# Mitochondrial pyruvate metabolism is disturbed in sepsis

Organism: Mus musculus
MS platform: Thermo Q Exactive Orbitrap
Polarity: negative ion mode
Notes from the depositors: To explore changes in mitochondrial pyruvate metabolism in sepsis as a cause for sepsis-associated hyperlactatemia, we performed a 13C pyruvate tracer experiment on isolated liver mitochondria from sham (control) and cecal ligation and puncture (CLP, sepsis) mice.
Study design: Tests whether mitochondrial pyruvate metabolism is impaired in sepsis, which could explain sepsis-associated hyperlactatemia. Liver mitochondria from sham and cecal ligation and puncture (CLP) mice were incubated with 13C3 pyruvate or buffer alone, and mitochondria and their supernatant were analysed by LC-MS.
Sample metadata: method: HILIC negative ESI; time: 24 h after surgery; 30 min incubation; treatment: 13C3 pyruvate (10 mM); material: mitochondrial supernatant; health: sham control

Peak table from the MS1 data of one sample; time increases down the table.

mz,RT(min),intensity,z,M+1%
818.582,31.16,1.6e6,-,-
212.070,31.16,6.3e5,-,-
773.679,31.17,3.1e5,-,-
399.358,31.19,4.2e5,-,-
241.217,31.20,4.0e6,1,19
439.317,31.21,1.4e6,1,28
556.386,31.21,1.0e6,-,-
564.475,31.21,4.7e5,1,38
497.395,31.23,3.4e5,-,-
818.586,31.25,1.8e6,-,-
454.353,31.25,6.8e5,-,-
447.343,31.25,5.7e5,-,-
436.353,31.25,3.9e5,-,-
529.478,31.25,3.8e5,-,-
557.389,31.25,3.5e5,-,-
269.259,31.27,7.2e5,-,-
210.059,31.27,4.0e5,-,-
267.243,31.30,2.7e6,-,-
556.433,31.31,1.2e6,1,35
472.375,31.31,4.3e5,-,-
445.363,31.31,4.2e5,-,-
357.310,31.31,3.6e5,-,-
170.118,31.32,3.6e6,1,10
425.337,31.32,2.5e6,1,26
339.299,31.32,2.5e6,-,-
341.279,31.32,8.1e5,1,25
387.321,31.33,6.9e6,1,23
493.364,31.33,1.5e6,1,29
327.300,31.33,7.8e5,-,-
268.246,31.33,4.6e5,-,-
432.383,31.33,3.4e5,-,-
279.232,31.34,9.7e6,1,21
818.587,31.34,1.9e6,-,-
467.348,31.35,1.3e6,-,-
443.348,31.35,1.0e6,1,27
319.274,31.35,3.1e5,-,-
411.321,31.36,8.2e5,1,26
340.303,31.36,5.2e5,-,-
476.277,31.36,4.8e5,-,-
337.284,31.37,3.0e6,1,20
381.310,31.38,3.3e5,-,-
818.584,31.39,1.8e6,-,-
482.395,31.39,3.3e5,-,-
196.170,31.40,7.3e5,-,-
468.352,31.40,3.9e5,-,-
532.388,31.41,4.5e5,-,-
462.332,31.44,9.5e5,1,28
402.311,31.44,7.7e5,-,-
369.274,31.45,8.4e5,1,24
469.437,31.45,8.2e5,1,33
408.310,31.45,3.8e5,-,-
212.070,31.46,5.7e5,-,-
147.030,31.49,3.2e5,-,-
457.363,31.51,3.4e6,-,-
818.586,31.51,1.9e6,-,-
386.289,31.51,1.8e6,1,23
326.268,31.52,3.1e6,1,21
403.316,31.52,3.4e5,-,-
87.009,31.53,2.4e6,-,-
430.364,31.55,6.8e5,-,-
469.364,31.56,2.7e6,1,29
510.427,31.56,3.1e5,-,-
283.238,31.57,1.1e6,-,-
433.319,31.57,4.9e5,-,-
147.030,31.58,3.2e5,-,-
458.367,31.59,8.8e5,-,-
414.313,31.59,6.7e5,-,-
540.401,31.59,3.2e5,-,-
466.389,31.59,3.1e5,-,-
818.583,31.60,2.0e6,-,-
267.232,31.60,3.6e5,-,-
465.405,31.60,3.4e5,-,-
378.336,31.61,7.2e6,1,25
578.490,31.61,6.1e5,1,38
525.427,31.61,3.4e5,-,-
212.070,31.62,8.2e5,-,-
424.342,31.63,1.7e6,1,30
147.030,31.63,3.7e5,-,-
367.295,31.64,3.5e5,-,-
388.305,31.64,3.4e5,-,-
509.359,31.65,3.7e5,-,-
482.404,31.66,3.6e5,-,-
459.379,31.67,1.3e6,1,27
354.310,31.67,4.4e5,-,-
413.289,31.68,3.9e5,-,-
414.332,31.69,6.8e5,1,28
455.384,31.69,7.9e6,1,28
696.314,31.69,7.2e5,-,-
212.070,31.69,5.3e5,-,-
220.206,31.69,5.1e5,-,-
238.217,31.71,7.9e5,-,-
695.311,31.72,1.8e6,-,-
457.391,31.72,3.3e5,-,-
470.396,31.73,4.4e5,-,-
314.268,31.73,4.2e5,-,-
431.340,31.73,3.4e5,-,-
132.942,31.73,3.4e5,-,-
311.294,31.74,3.4e5,-,-
447.343,31.76,3.8e5,-,-
483.416,31.77,5.0e5,-,-
651.604,31.77,4.3e5,1,49
587.507,31.78,1.5e6,1,41
601.523,31.78,7.7e5,1,47
634.577,31.78,7.5e5,1,47
301.237,31.78,5.0e5,-,-
355.294,31.79,4.9e6,1,21
788.521,31.79,6.0e5,1,55
87.009,31.80,2.3e6,-,-
511.473,31.80,1.6e6,1,37
701.593,31.80,7.2e5,1,52
1012.788,31.80,5.4e5,1,62
147.030,31.80,3.7e5,-,-
738.506,31.80,3.3e5,-,-
714.507,31.81,8.5e5,1,46
764.522,31.81,8.2e5,-,-
413.373,31.81,5.5e5,-,-
762.506,31.81,4.3e5,-,-
315.252,31.82,6.3e5,1,23
337.234,31.84,3.6e5,-,-
365.235,31.84,3.2e5,-,-
554.417,31.86,3.3e5,-,-
398.290,31.86,3.2e5,-,-
147.030,31.87,3.3e5,-,-
765.525,31.88,4.4e5,-,-
440.348,31.90,4.2e5,-,-
864.572,31.91,4.7e6,1,55
456.424,31.91,3.9e5,-,-
818.587,31.91,2.1e6,-,-
255.240,31.91,9.7e5,-,-
486.390,31.92,1.2e6,1,30
455.420,31.93,1.4e6,-,-
425.337,31.94,1.5e6,1,22
742.538,31.94,5.5e5,-,-
820.596,31.94,4.3e5,-,-
328.284,31.95,5.3e5,-,-
598.516,31.95,3.5e5,-,-
568.506,31.96,8.0e5,-,-
426.368,31.96,4.7e5,-,-
147.030,31.96,3.3e5,-,-
439.317,31.97,1.9e6,1,26
583.352,31.97,5.4e5,-,-
326.268,31.99,1.3e6,-,-
301.216,31.99,4.1e5,-,-
147.030,31.99,3.6e5,-,-
500.406,32.00,4.2e5,-,-
509.432,32.00,4.2e5,-,-
396.310,32.00,3.7e5,-,-
473.359,32.01,8.7e5,1,33
511.448,32.01,3.1e5,-,-
818.586,32.02,2.1e6,-,-
481.400,32.04,1.5e6,1,31
381.347,32.05,1.7e6,1,25
75.009,32.05,1.4e6,-,-
528.438,32.05,4.7e5,-,-
441.369,32.06,1.6e6,1,27
468.416,32.06,5.7e5,1,30
558.401,32.06,5.0e5,-,-
452.337,32.08,3.3e5,-,-
281.247,32.09,7.0e6,-,-
427.353,32.09,6.3e5,-,-
212.070,32.09,5.1e5,-,-
75.009,32.10,1.4e6,-,-
397.342,32.10,7.9e5,-,-
337.320,32.11,5.9e6,1,23
818.586,32.12,1.9e6,-,-
282.251,32.12,1.5e6,-,-
532.385,32.12,5.4e5,1,34
492.380,32.12,3.6e5,-,-
523.375,32.13,2.3e6,-,-
147.030,32.14,3.3e5,-,-
499.330,32.15,4.2e5,-,-
265.227,32.15,3.7e5,-,-
524.378,32.17,6.6e5,-,-
212.070,32.18,6.4e5,-,-
321.253,32.18,4.0e5,-,-
540.373,32.18,3.6e5,-,-
818.586,32.19,2.0e6,-,-
456.416,32.19,4.4e5,-,-
314.268,32.19,3.1e5,-,-
401.337,32.20,1.3e6,1,25
509.359,32.21,3.6e5,-,-
147.030,32.22,3.1e5,-,-
539.370,32.24,1.1e6,-,-
531.474,32.25,6.0e5,-,-
393.347,32.26,3.4e6,1,25
212.069,32.29,5.9e5,-,-
420.358,32.29,3.3e5,-,-
568.506,32.31,1.5e6,1,34
453.369,32.31,1.2e6,1,32
422.337,32.32,3.4e5,-,-
818.587,32.33,1.9e6,-,-
417.332,32.35,1.1e6,1,21
492.416,32.36,4.0e5,1,34
75.009,32.39,1.3e6,-,-
147.030,32.39,3.1e5,-,-
818.586,32.39,1.9e6,-,-
447.442,32.39,4.5e5,-,-
469.437,32.40,1.3e6,1,30
212.070,32.40,6.1e5,-,-
269.247,32.42,1.3e6,-,-
536.443,32.43,6.9e5,-,-
212.070,32.44,6.2e5,-,-
75.009,32.45,1.3e6,-,-
299.269,32.45,1.1e6,-,-
433.355,32.45,3.3e5,-,-
325.320,32.47,8.5e5,-,-
522.427,32.47,3.1e5,-,-
443.384,32.48,1.2e6,1,30
112.001,32.48,5.5e5,-,-
818.587,32.49,2.0e6,-,-
473.395,32.49,5.8e5,-,-
441.332,32.49,3.3e5,-,-
455.421,32.50,2.4e6,1,29
98.061,32.50,6.2e5,-,-
818.587,32.54,2.1e6,-,-
534.464,32.54,1.1e6,1,34
469.400,32.55,1.5e6,1,32
329.198,32.55,1.1e6,-,-
505.374,32.57,5.4e6,-,-
353.315,32.57,5.1e6,-,-
516.406,32.57,3.1e5,-,-
354.318,32.60,1.2e6,-,-
487.374,32.61,1.4e6,1,27
463.327,32.62,1.3e6,-,-
332.269,32.62,3.5e5,-,-
818.587,32.64,1.9e6,-,-
323.305,32.64,9.8e5,1,21
403.305,32.65,3.2e5,-,-
482.432,32.66,3.2e5,-,-
341.315,32.67,9.6e5,-,-
383.326,32.67,5.6e5,1,24
454.353,32.68,4.4e5,-,-
394.331,32.69,7.4e5,1,25
818.587,32.70,2.1e6,-,-
432.384,32.71,9.0e5,1,31
213.074,32.75,5.7e5,-,-
501.426,32.75,3.1e5,-,-
513.346,32.76,8.1e5,-,-
537.390,32.78,5.3e6,1,34
553.385,32.78,3.1e6,1,32
335.268,32.78,1.4e6,1,22
415.353,32.78,4.6e5,1,32
507.371,32.78,3.4e5,-,-
396.366,32.79,1.8e6,1,14
147.030,32.79,3.1e5,-,-
431.340,32.80,5.8e5,-,-
455.384,32.81,9.0e6,1,28
818.587,32.81,2.1e6,-,-
840.573,32.82,6.4e6,1,50
395.363,32.83,7.0e6,-,-
438.358,32.84,3.1e6,1,31
212.081,32.84,4.0e5,-,-
469.364,32.86,7.8e5,-,-
458.367,32.86,3.1e5,-,-
464.331,32.86,3.1e5,-,-
75.009,32.87,1.4e6,-,-
378.336,32.88,1.0e6,-,-
465.405,32.89,5.7e5,1,29
818.587,32.89,2.3e6,-,-
214.070,32.92,3.5e6,-,-
279.243,32.92,1.6e6,1,18
506.378,32.92,1.5e6,-,-
568.506,32.92,8.4e5,1,39
213.078,32.93,8.1e6,-,-
87.009,32.93,1.8e6,-,-
457.363,32.93,8.2e5,-,-
212.070,32.93,6.3e5,-,-
345.281,32.95,2.7e6,1,20
424.389,32.95,1.1e6,-,-
697.438,32.95,5.3e5,1,48
212.081,32.95,4.7e5,-,-
115.921,32.96,9.7e6,-,-
527.406,32.96,4.2e5,1,31
147.030,32.97,3.2e5,-,-
445.353,32.98,1.4e6,-,-
469.437,33.00,2.2e6,1,32
484.411,33.00,4.0e5,-,-
425.392,33.00,3.7e5,-,-
480.452,33.02,3.3e5,-,-
832.568,33.06,3.2e5,-,-
802.558,33.08,7.1e5,-,-
803.562,33.11,3.5e5,1,37
115.921,33.12,9.9e6,-,-
471.379,33.12,5.3e5,1,29
411.358,33.12,4.4e5,-,-
492.405,33.13,9.3e5,1,32
523.411,33.13,3.8e5,1,36
283.254,33.14,4.0e5,-,-
818.587,33.15,2.3e6,-,-
843.592,33.15,1.9e6,-,-
284.266,33.16,1.1e7,-,-
147.030,33.18,3.4e5,-,-
516.405,33.20,3.8e5,1,36
766.537,33.21,1.9e6,-,-
729.624,33.21,3.6e5,-,-
740.522,33.22,8.7e5,-,-
466.437,33.23,5.6e5,1,36
147.030,33.23,3.4e5,-,-
554.454,33.23,3.4e5,-,-
309.289,33.24,5.9e5,1,20
615.539,33.27,4.8e5,-,-
214.081,33.27,4.3e5,-,-
790.537,33.28,7.4e5,-,-
741.525,33.28,4.1e5,-,-
463.389,33.28,3.8e5,-,-
75.009,33.29,1.2e6,-,-
818.587,33.31,2.4e6,-,-
526.458,33.31,1.2e6,1,32
486.390,33.31,5.0e5,-,-
491.358,33.33,4.3e5,-,-
846.610,33.34,7.2e5,-,-
369.347,33.37,6.3e5,1,24
819.593,33.38,1.4e6,-,-
893.607,33.38,8.3e5,-,-
75.009,33.39,1.2e6,-,-
429.369,33.39,2.3e6,1,25
868.604,33.40,2.8e6,-,-
892.603,33.40,1.5e6,-,-
767.541,33.40,9.3e5,-,-
90.734,33.40,6.7e5,-,-
446.356,33.43,3.4e5,-,-
75.009,33.46,1.2e6,-,-
568.506,33.47,7.5e5,1,43
147.030,33.50,3.4e5,-,-
890.587,33.53,9.0e5,-,-
509.432,33.53,8.4e5,-,-
346.284,33.54,5.2e5,-,-
408.394,33.54,4.4e5,-,-
468.453,33.55,9.5e5,-,-
570.522,33.55,6.1e5,-,-
528.474,33.58,3.2e6,-,-
75.009,33.60,1.2e6,-,-
529.478,33.61,9.9e5,-,-
791.540,33.61,3.9e5,-,-
672.505,33.62,3.3e5,-,-
842.589,33.65,3.6e6,-,-
392.363,33.70,5.4e5,1,29
215.073,33.70,4.3e5,-,-
564.475,33.72,7.7e5,-,-
891.591,33.73,5.0e5,-,-
869.607,33.74,1.5e6,1,31
452.385,33.74,8.4e5,-,-
212.069,33.74,6.0e5,-,-
90.733,33.74,4.0e5,-,-
471.380,33.74,4.0e5,1,33
469.456,33.74,3.1e5,-,-
492.405,33.76,7.5e5,-,-
844.605,33.77,4.3e6,1,50
866.588,33.77,1.3e6,-,-
99.009,33.80,5.5e5,-,-
514.459,33.85,6.8e5,-,-
830.589,33.88,3.9e5,-,-
867.592,33.89,7.4e5,-,-
408.347,33.89,4.6e5,-,-
453.369,33.90,4.4e5,-,-
99.009,33.90,5.9e5,-,-
542.453,33.94,7.1e5,-,-
556.470,34.01,4.8e5,1,34
115.921,34.04,9.2e6,-,-
594.485,34.07,9.0e5,1,38
579.494,34.08,1.1e6,-,-
115.921,34.10,1.0e7,-,-
147.030,34.12,4.1e5,-,-
147.030,34.16,3.4e5,-,-
578.490,34.21,2.9e6,-,-
147.030,34.23,4.1e5,-,-
87.009,34.24,2.8e6,1,4
818.587,34.25,1.2e6,-,-
129.019,34.28,6.3e5,-,-
202.108,34.34,6.4e5,-,-
174.113,34.36,5.5e5,-,-
240.123,34.36,3.0e5,-,-
130.944,34.37,9.0e6,-,-
123.012,34.37,8.1e5,-,-
117.056,34.38,9.4e5,-,-
818.588,34.38,5.8e5,-,-
141.056,34.38,4.8e5,-,-
103.040,34.40,3.3e6,-,-
108.996,34.40,1.8e6,-,-
188.092,34.40,3.8e5,-,-
96.960,34.42,8.2e5,-,-
169.017,34.43,1.6e6,-,-
147.030,34.43,4.3e5,-,-
130.944,34.44,9.6e6,-,-
156.012,34.44,2.9e6,-,-
94.981,34.44,6.0e5,-,-
130.087,34.44,3.4e5,-,-
223.019,34.45,5.4e6,-,-
99.009,34.45,7.9e5,-,-
186.973,34.45,4.4e5,-,-
116.928,34.47,4.9e6,-,-
113.022,34.47,4.2e6,-,-
99.006,34.47,1.4e6,-,-
186.077,34.47,3.8e5,-,-
184.061,34.47,3.1e5,-,-
172.958,34.48,4.5e5,-,-
223.019,34.49,7.8e6,-,-
302.232,34.50,5.4e5,-,-
318.227,34.50,5.1e5,-,-
308.146,34.51,4.8e5,-,-
